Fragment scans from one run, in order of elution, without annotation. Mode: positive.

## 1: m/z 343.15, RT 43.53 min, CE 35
* 287.10 <100>

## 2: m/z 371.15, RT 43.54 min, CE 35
* 315.08 <100>
* 177.10 <8>
* 221.13 <4>

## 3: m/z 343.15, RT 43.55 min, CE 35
* 287.08 <100>

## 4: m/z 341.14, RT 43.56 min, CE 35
* 285.07 <100>
* 179.05 <44>
* 267.07 <44>
* 153.06 <8>
* 215.13 <7>
* 299.16 <5>
* 189.21 <4>
* 221.09 <4>

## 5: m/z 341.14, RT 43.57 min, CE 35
* 285.07 <100>
* 267.07 <46>
* 179.06 <45>
* 215.12 <8>
* 153.06 <8>
* 299.10 <5>
* 189.14 <5>
* 221.15 <4>

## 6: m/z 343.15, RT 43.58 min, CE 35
* 287.05 <100>
* 269.12 <3>

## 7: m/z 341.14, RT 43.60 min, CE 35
* 285.14 <100>
* 267.10 <51>
* 179.06 <48>
* 153.04 <9>
* 215.17 <7>
* 299.12 <6>
* 189.09 <5>
* 221.21 <4>

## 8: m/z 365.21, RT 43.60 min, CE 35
* 309.17 <100>
* 255.16 <13>
* 295.15 <11>
* 241.25 <5>
* 267.15 <4>
* 203.25 <3>

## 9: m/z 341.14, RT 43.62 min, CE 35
* 285.08 <100>
* 179.06 <47>
* 267.14 <47>
* 215.14 <8>
* 153.12 <8>
* 299.13 <5>
* 189.14 <5>
* 221.21 <4>

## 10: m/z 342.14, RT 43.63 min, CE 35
* 286.09 <100>
* 285.11 <65>
* 179.08 <52>
* 268.11 <51>
* 267.15 <33>
* 180.07 <28>
* 153.06 <12>
* 215.16 <9>
* 300.20 <6>
* 189.17 <6>
* 216.14 <6>
* 299.16 <5>
* 154.04 <4>
* 222.20 <4>

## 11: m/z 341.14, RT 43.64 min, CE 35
* 285.08 <100>
* 179.13 <47>
* 267.15 <46>
* 215.24 <8>
* 153.12 <7>
* 299.16 <7>
* 221.08 <4>
* 189.22 <4>

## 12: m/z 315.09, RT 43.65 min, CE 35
* 300.11 <100>
* 283.07 <54>
* 255.11 <15>
* 167.07 <12>
* 301.11 <7>
* 259.12 <7>
* 287.17 <4>
* 284.07 <4>

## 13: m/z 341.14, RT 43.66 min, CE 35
* 285.04 <100>
* 267.09 <49>
* 179.08 <48>
* 153.11 <8>
* 215.16 <8>
* 299.21 <6>
* 189.14 <5>
* 221.16 <4>

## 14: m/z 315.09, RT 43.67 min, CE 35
* 300.10 <100>
* 283.10 <52>
* 255.09 <16>
* 167.10 <12>
* 301.19 <8>
* 259.14 <6>
* 287.20 <4>
* 284.18 <3>

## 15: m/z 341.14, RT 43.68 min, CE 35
* 285.09 <100>
* 179.06 <50>
* 267.05 <48>
* 153.13 <8>
* 215.19 <7>
* 299.24 <6>
* 189.18 <5>
* 221.18 <4>
* 249.18 <3>

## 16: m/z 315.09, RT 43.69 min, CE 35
* 300.11 <100>
* 283.06 <53>
* 255.10 <15>
* 167.06 <13>
* 301.20 <8>
* 259.13 <7>
* 287.14 <4>
* 284.08 <4>

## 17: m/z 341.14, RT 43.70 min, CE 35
* 285.10 <100>
* 179.06 <46>
* 267.09 <45>
* 153.04 <8>
* 215.20 <8>
* 299.11 <6>
* 221.19 <4>
* 189.14 <4>

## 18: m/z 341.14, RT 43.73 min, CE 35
* 285.09 <100>
* 267.07 <47>
* 179.04 <46>
* 299.13 <9>
* 153.03 <8>
* 215.12 <7>
* 323.31 <4>
* 189.16 <4>
* 221.18 <4>
* 249.12 <3>

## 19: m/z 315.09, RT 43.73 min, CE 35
* 300.10 <100>
* 283.07 <53>
* 255.17 <16>
* 167.10 <11>
* 259.17 <8>
* 301.22 <6>
* 287.17 <4>
* 284.05 <4>

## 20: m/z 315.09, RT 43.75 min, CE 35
* 300.09 <100>
* 283.12 <55>
* 255.09 <15>
* 166.99 <11>
* 301.10 <8>
* 259.20 <7>
* 284.08 <5>
* 287.22 <4>

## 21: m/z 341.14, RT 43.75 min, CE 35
* 285.06 <100>
* 267.12 <44>
* 179.07 <44>
* 299.21 <14>
* 323.14 <8>
* 153.14 <7>
* 215.16 <7>
* 189.15 <4>
* 221.09 <4>

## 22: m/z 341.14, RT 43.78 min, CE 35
* 285.08 <100>
* 267.07 <42>
* 179.07 <41>
* 299.25 <19>
* 323.20 <11>
* 153.05 <7>
* 215.25 <6>
* 221.17 <4>
* 189.24 <4>

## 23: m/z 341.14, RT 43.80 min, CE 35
* 285.09 <100>
* 179.04 <38>
* 267.05 <38>
* 299.17 <25>
* 323.25 <14>
* 153.12 <7>
* 215.11 <6>
* 189.15 <4>
* 221.09 <4>
* 273.11 <4>

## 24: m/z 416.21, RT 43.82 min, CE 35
* 399.10 <100>
* 381.20 <99>
* 357.10 <9>

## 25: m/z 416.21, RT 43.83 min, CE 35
* 381.22 <100>
* 399.06 <98>
* 357.11 <8>

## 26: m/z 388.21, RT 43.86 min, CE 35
* 371.05 <100>

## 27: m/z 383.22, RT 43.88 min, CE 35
* 327.16 <100>
* 271.16 <20>
* 205.24 <4>
* 315.13 <3>

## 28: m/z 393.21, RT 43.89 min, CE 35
* 337.19 <100>
* 203.14 <53>
* 217.20 <22>
* 375.23 <13>
* 361.31 <13>
* 319.20 <10>
* 305.15 <9>
* 189.20 <5>
* 201.18 <4>
* 171.13 <4>
* 185.19 <4>
* 322.20 <4>
* 325.20 <3>
* 343.26 <3>

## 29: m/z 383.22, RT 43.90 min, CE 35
* 327.18 <100>
* 271.13 <19>
* 205.23 <4>
* 191.24 <4>
* 315.18 <3>

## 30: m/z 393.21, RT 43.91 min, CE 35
* 337.15 <100>
* 203.10 <53>
* 217.13 <24>
* 361.16 <13>
* 375.19 <13>
* 319.19 <11>
* 305.15 <10>
* 189.10 <5>
* 201.13 <4>
* 185.14 <4>
* 171.09 <4>

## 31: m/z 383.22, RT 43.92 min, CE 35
* 327.16 <100>
* 271.25 <20>
* 205.16 <4>
* 315.18 <3>

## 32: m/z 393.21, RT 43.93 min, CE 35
* 337.17 <100>
* 203.12 <52>
* 217.13 <22>
* 375.22 <14>
* 361.29 <13>
* 319.22 <10>
* 305.17 <10>
* 185.16 <5>
* 201.22 <4>
* 189.25 <4>
* 171.18 <4>
* 343.20 <3>
* 325.22 <3>

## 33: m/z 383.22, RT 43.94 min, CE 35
* 327.17 <100>
* 271.13 <19>
* 205.14 <4>
* 315.16 <3>

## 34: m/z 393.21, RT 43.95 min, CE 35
* 337.20 <100>
* 203.19 <54>
* 217.12 <22>
* 361.20 <14>
* 375.28 <13>
* 319.19 <11>
* 305.14 <10>
* 189.11 <5>
* 185.18 <4>
* 201.08 <4>
* 171.19 <4>
* 343.23 <3>
* 322.24 <3>
* 333.18 <3>

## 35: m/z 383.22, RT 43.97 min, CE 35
* 327.16 <100>
* 271.12 <20>
* 205.12 <4>
* 315.14 <3>
* 191.13 <3>

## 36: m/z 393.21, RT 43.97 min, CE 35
* 337.18 <100>
* 203.10 <53>
* 217.12 <23>
* 375.26 <13>
* 361.19 <13>
* 319.19 <11>
* 305.18 <10>
* 189.17 <6>
* 185.20 <5>
* 171.19 <4>
* 201.17 <4>
* 322.18 <4>
* 343.21 <3>

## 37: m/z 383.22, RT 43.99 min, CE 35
* 327.19 <100>
* 271.15 <19>
* 205.18 <4>
* 315.24 <4>
* 191.23 <3>

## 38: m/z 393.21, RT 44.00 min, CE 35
* 337.18 <100>
* 203.12 <56>
* 217.13 <21>
* 361.27 <14>
* 375.19 <13>
* 319.14 <12>
* 305.15 <9>
* 189.21 <5>
* 185.11 <4>
* 201.13 <4>
* 171.16 <3>
* 322.23 <3>
* 343.29 <3>
* 333.28 <3>

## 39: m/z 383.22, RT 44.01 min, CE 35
* 327.18 <100>
* 271.09 <19>
* 205.15 <4>
* 315.27 <3>

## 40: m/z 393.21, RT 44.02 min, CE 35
* 337.17 <100>
* 203.19 <51>
* 217.14 <22>
* 361.27 <14>
* 375.31 <12>
* 319.15 <10>
* 305.16 <10>
* 189.17 <5>
* 171.13 <4>
* 185.23 <4>
* 201.09 <4>
* 343.17 <3>
* 322.19 <3>
* 333.30 <3>

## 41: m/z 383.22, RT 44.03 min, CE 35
* 327.14 <100>
* 271.15 <19>
* 205.15 <4>
* 191.12 <3>
* 315.18 <3>

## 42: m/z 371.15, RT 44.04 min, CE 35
* 179.05 <100>
* 315.10 <21>
* 353.18 <7>
* 255.14 <7>
* 311.16 <6>
* 297.14 <6>
* 329.11 <5>
* 273.16 <4>

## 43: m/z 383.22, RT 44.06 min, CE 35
* 327.13 <100>
* 271.23 <19>
* 205.13 <4>
* 315.20 <3>
* 191.17 <3>
* 259.22 <3>

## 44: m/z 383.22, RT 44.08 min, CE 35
* 327.17 <100>
* 271.14 <19>
* 205.19 <4>
* 191.18 <3>
* 315.20 <3>

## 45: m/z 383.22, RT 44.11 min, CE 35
* 327.13 <100>
* 271.12 <17>
* 191.17 <4>
* 205.20 <4>
* 315.17 <4>

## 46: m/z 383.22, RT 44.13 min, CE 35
* 327.16 <100>
* 271.13 <11>
* 191.17 <5>
* 315.23 <4>
* 205.14 <3>

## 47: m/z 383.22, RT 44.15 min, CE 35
* 327.18 <100>
* 271.20 <7>
* 191.22 <6>
* 205.17 <3>
* 315.25 <3>

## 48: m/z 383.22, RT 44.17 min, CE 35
* 327.14 <100>
* 191.21 <7>
* 271.23 <6>
* 315.22 <4>

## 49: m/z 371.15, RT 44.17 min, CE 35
* 179.05 <100>
* 315.07 <18>
* 297.18 <7>
* 353.15 <6>
* 255.14 <4>
* 311.21 <3>
* 329.14 <3>

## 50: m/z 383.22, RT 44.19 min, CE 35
* 327.14 <100>
* 191.12 <6>
* 271.13 <5>
* 315.16 <4>

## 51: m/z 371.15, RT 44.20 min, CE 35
* 179.07 <100>
* 315.10 <25>
* 353.21 <7>
* 297.09 <7>
* 255.20 <6>
* 281.16 <5>
* 311.16 <5>
* 329.20 <4>
* 273.20 <3>

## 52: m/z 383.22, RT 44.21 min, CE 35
* 327.14 <100>
* 191.11 <7>
* 271.18 <4>
* 315.15 <3>

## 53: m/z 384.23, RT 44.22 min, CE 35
* 328.19 <100>
* 327.34 <28>
* 191.13 <6>
* 192.15 <5>
* 272.11 <4>
* 316.20 <4>
* 366.31 <3>
* 310.27 <3>

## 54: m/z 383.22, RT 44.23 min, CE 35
* 327.14 <100>
* 191.22 <8>
* 271.12 <4>

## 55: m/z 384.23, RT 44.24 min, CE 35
* 328.18 <100>
* 327.35 <30>
* 192.15 <6>
* 191.14 <6>
* 272.15 <4>
* 316.21 <4>
* 366.20 <3>

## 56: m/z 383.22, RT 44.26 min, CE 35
* 327.16 <100>
* 191.13 <7>
* 271.15 <5>
* 315.20 <3>

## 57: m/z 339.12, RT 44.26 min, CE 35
* 283.10 <100>
* 284.10 <4>

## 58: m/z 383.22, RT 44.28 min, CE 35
* 327.17 <100>
* 191.19 <7>
* 271.20 <5>
* 205.22 <3>

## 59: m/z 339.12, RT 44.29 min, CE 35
* 283.09 <100>
* 284.10 <5>

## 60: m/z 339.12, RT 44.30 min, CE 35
* 283.10 <100>
* 284.10 <4>

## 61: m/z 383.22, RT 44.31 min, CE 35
* 327.18 <100>
* 191.15 <8>
* 271.24 <6>
* 315.18 <3>

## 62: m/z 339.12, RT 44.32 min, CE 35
* 283.07 <100>
* 284.18 <3>

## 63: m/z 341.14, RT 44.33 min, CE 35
* 323.15 <100>
* 285.11 <38>
* 269.20 <15>
* 284.25 <7>
* 237.10 <6>

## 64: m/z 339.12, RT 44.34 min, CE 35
* 283.08 <100>
* 284.17 <3>

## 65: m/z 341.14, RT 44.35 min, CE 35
* 323.16 <100>
* 285.12 <57>
* 269.10 <16>
* 284.31 <11>
* 237.12 <7>
* 179.14 <3>

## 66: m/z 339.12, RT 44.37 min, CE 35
* 283.09 <100>

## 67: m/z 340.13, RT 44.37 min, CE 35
* 284.09 <100>
* 283.10 <54>

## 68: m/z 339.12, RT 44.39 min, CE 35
* 283.08 <100>

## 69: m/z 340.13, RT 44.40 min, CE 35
* 284.09 <100>
* 283.10 <43>

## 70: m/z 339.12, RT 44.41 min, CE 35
* 283.09 <100>

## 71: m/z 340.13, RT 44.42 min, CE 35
* 284.12 <100>
* 283.17 <50>

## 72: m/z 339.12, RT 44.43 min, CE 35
* 283.10 <100>

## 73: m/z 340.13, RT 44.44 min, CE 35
* 284.09 <100>
* 283.10 <49>

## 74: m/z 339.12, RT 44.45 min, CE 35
* 283.10 <100>

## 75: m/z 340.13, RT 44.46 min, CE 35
* 284.08 <100>
* 283.11 <46>

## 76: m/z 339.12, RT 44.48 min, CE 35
* 283.10 <100>

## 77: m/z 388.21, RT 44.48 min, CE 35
* 371.03 <100>
* 315.07 <15>
* 329.18 <3>

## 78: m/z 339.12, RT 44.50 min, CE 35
* 283.13 <100>

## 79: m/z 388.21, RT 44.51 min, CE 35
* 371.04 <100>
* 315.11 <15>

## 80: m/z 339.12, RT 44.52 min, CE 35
* 283.07 <100>

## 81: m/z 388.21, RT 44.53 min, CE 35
* 371.05 <100>
* 315.06 <15>
* 329.13 <3>

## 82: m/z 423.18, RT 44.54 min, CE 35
* 367.13 <100>
* 405.16 <7>
* 349.18 <4>

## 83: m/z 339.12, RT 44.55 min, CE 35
* 283.11 <100>

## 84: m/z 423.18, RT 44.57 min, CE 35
* 367.13 <100>
* 405.21 <6>
* 349.26 <4>

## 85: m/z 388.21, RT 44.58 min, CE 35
* 371.05 <100>
* 315.08 <15>

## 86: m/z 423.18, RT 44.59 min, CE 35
* 367.17 <100>
* 405.19 <7>
* 349.13 <4>

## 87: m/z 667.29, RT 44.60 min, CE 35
* 649.28 <100>
* 611.14 <44>
* 281.24 <36>
* 599.26 <12>
* 593.14 <11>
* 295.18 <10>
* 581.22 <7>
* 339.19 <7>
* 595.32 <6>
* 545.20 <4>
* 609.24 <4>
* 635.49 <4>
* 283.21 <4>
* 631.31 <4>

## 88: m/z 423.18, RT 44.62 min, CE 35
* 367.15 <100>
* 405.19 <7>
* 349.17 <4>

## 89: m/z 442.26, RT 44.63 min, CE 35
* 425.12 <100>
* 370.23 <46>
* 424.12 <38>
* 385.96 <32>
* 238.23 <20>
* 369.12 <16>
* 263.08 <15>
* 368.39 <12>
* 365.17 <11>
* 237.28 <11>
* 321.71 <11>
* 415.28 <10>
* 400.13 <10>
* 264.40 <9>

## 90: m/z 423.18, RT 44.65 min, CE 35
* 367.15 <100>
* 405.18 <7>
* 349.18 <4>

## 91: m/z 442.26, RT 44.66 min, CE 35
* 425.22 <100>
* 424.42 <29>
* 386.39 <9>
* 308.98 <7>
* 407.20 <7>
* 385.28 <7>
* 365.27 <7>
* 370.31 <6>
* 369.16 <4>
* 406.27 <4>
* 351.27 <3>

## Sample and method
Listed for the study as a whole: Glycyrrhiza glabra, Glycyrrhiza pallidiflora, Glycyrrhiza uralensis
Acquired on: LTQ-FT (Thermo Fisher Scientific)
Sample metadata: isolate: KDRI2022_SE34_GG0001; organism: Glycyrrhiza glabra; tissue: leaf
Dataset: Comparison of leaf metabolits among Glycyrrhiza species
